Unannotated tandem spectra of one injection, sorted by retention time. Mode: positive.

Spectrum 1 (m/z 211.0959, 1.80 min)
149.059 100
211.093 68
172.973 67
150.063 60
106.039 59
193.121 59
125.985 46
194.943 45
105.032 43
107.069 40
195.121 39
177.017 39
192.969 35

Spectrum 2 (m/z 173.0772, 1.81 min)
173.076 100
150.013 73
141.090 58
111.084 55
127.074 47
152.964 47
132.006 45
108.089 40
136.082 37

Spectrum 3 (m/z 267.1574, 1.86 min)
227.000 100
109.061 90
250.945 77
251.238 77
103.075 75
244.991 75
250.155 70
263.899 52
251.197 48
246.018 44
223.126 31

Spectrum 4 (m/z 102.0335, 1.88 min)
97.027 100
79.018 80
88.058 64
84.963 57
99.020 30

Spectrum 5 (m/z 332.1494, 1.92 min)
149.060 100
178.059 57
242.090 50
184.072 45
205.990 45
275.116 45
206.090 44
220.104 44
305.099 44
225.117 44
307.102 42
105.032 41
151.062 41
263.025 41
211.988 40
167.068 39
289.142 39
168.075 38

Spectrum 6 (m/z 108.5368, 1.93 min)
91.947 100
87.005 94
89.981 45

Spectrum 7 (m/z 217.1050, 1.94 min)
217.105 100
127.078 47
177.989 46
139.109 43
125.094 39
189.079 35
183.099 35
199.132 34
159.067 32
111.082 29

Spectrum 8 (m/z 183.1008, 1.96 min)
159.969 100
177.979 96
137.093 79
149.043 76
162.080 75
183.099 74
113.964 52
132.976 51
166.096 48
125.058 47
91.106 46
105.068 46
111.985 43
144.129 41
99.042 39
165.098 39
141.964 37
165.134 35

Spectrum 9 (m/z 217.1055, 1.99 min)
217.105 100
201.123 56
171.067 53
113.058 38
165.090 36
111.044 33
127.112 32
181.087 32
183.100 27
155.106 26
213.112 13
151.936 12

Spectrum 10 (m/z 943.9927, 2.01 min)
813.672 100
763.992 86
673.137 84
660.105 81
849.123 80
684.038 77
508.501 70
133.982 66
470.045 61
293.022 59
707.064 59
826.876 58
625.846 56
829.004 55
652.750 50
724.016 50
773.196 50
799.693 44

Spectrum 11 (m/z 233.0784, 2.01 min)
233.082 100
155.069 48
206.007 44
97.992 42
199.095 40
93.071 38
147.079 37
155.113 36
133.098 31
216.126 26
138.956 26
100.967 17

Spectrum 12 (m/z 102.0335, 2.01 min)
88.023 100
90.525 98
97.023 66
84.961 58
79.521 57
97.170 25

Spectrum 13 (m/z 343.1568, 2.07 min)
163.074 100
341.156 53
78.107 51
341.104 51
324.109 49
149.094 48
148.840 47
197.067 47
272.094 47
199.073 45
184.987 45
341.192 45
238.921 43
292.077 43
325.206 41
239.880 40
341.280 40
93.069 36

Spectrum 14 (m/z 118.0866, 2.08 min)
118.086 100
116.972 19

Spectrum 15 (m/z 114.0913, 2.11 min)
114.091 100
82.538 23

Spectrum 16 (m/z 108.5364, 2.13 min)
98.513 100
89.508 22
87.004 19
97.570 10

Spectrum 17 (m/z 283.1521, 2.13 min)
283.151 100
207.081 46
177.129 44
248.040 42
187.156 41
201.162 36
257.069 35
266.135 34
269.167 34
253.084 31
265.251 27
266.252 24
243.232 8
99.005 4

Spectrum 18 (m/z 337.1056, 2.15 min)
337.109 100
284.037 36
165.129 30
183.110 28
262.935 27
285.056 27
167.076 25
312.856 24
293.097 22
335.153 22
301.215 21
291.048 20
210.872 19
183.029 18
321.099 18
304.276 12
323.054 8
232.936 8

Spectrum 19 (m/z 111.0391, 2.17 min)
96.007 100
99.015 86
88.021 83
97.029 63
100.028 48
79.016 46
87.005 41
98.854 22
111.042 21
99.056 14
101.090 11
99.113 8

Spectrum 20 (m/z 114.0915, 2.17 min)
114.091 100
114.066 18
113.022 16
113.096 15
113.962 14
113.079 13

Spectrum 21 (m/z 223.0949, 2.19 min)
223.092 100
206.087 52
145.054 45
177.982 44
177.089 41
149.060 39
137.060 38
163.043 37
182.987 37
207.107 37
181.074 36
133.027 35
115.077 35
179.102 35
141.965 33
159.974 33
99.044 33
123.081 31

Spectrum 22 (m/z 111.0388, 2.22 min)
88.020 100
77.998 78
99.012 72
79.023 61
87.026 54
84.062 50
99.974 29

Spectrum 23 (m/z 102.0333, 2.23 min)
97.026 100
88.023 72
94.046 69
100.028 34

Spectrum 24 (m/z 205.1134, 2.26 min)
187.099 100
151.083 61
172.017 57
170.088 55
181.993 52
141.090 49
128.952 42
123.083 40
158.131 40
158.011 10

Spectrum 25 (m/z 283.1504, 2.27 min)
283.151 100
224.080 59
220.101 58
229.110 55
251.133 49
186.154 48
265.157 47
151.077 46
225.108 44
123.079 43
165.088 43
267.152 43
205.120 42
125.098 41
247.042 41
180.080 40
224.962 29
259.077 27

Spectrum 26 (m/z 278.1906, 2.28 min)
233.133 100
130.049 87
207.135 60
177.129 57
162.037 55
242.142 55
120.080 54
163.036 53
127.074 51
179.102 51
195.096 50
233.048 50
105.072 49
225.105 47
243.180 47
169.086 45
234.136 41
197.181 40

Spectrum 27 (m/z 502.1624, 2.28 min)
502.163 100
362.084 95
137.058 91
458.080 89
241.138 74
227.051 71
419.044 68
223.061 67
235.049 67
293.141 67
213.094 66
116.079 63
302.151 62
336.129 60
299.083 59
199.059 58
313.211 58
348.030 55

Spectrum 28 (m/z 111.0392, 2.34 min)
79.016 100
90.007 85
87.004 79
99.011 66
104.903 62

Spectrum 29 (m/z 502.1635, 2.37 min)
502.161 100
181.042 50
471.133 36
256.180 34
267.116 31
261.068 28
267.158 28
133.052 26
297.143 26
191.030 26
185.079 25
241.157 25
351.030 24
389.099 24
443.867 24
319.019 23
121.065 22
271.049 22

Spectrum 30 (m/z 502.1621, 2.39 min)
502.164 100
371.174 51
427.781 39
363.038 37
409.165 36
416.979 36
307.161 35
259.068 34
440.881 34
445.153 34
165.093 32
159.102 31
285.140 30
380.155 29
125.092 29
329.067 28
446.950 28
244.919 27

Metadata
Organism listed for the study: Homo sapiens
Mass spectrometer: maXis
Preparation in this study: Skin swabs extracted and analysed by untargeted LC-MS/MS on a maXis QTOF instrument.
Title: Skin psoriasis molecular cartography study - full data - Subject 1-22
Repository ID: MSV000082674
